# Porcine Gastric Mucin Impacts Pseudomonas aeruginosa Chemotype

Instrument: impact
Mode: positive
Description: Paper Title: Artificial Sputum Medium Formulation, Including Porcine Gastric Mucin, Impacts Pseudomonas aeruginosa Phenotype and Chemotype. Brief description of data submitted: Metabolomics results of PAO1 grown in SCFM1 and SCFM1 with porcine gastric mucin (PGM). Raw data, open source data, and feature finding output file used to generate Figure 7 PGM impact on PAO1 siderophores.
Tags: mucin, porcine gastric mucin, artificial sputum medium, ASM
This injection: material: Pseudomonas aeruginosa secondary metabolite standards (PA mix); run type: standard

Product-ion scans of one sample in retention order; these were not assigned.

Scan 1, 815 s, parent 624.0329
477.989,4 | 540.005,11 | 558.017,4 | 622.029,100

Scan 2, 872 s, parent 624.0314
477.989,5 | 540.005,12 | 622.029,100

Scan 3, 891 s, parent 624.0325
540.005,11 | 622.029,100

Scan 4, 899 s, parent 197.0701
67.932,6 | 70.939,6 | 72.935,11 | 84.959,21 | 112.963,9 | 114.983,7 | 117.933,9 | 120.954,11 | 129.047,6 | 130.978,6 | 140.956,5 | 141.969,5 | 153.048,8 | 169.075,100 | 179.062,38 | 197.070,21

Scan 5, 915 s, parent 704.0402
256.304,10 | 413.070,5 | 463.546,6 | 490.729,5 | 554.712,6 | 568.106,5 | 622.053,6 | 644.013,100 | 645.023,17

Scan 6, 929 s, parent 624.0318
540.005,10 | 622.029,100

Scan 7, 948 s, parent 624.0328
540.004,11 | 622.028,100
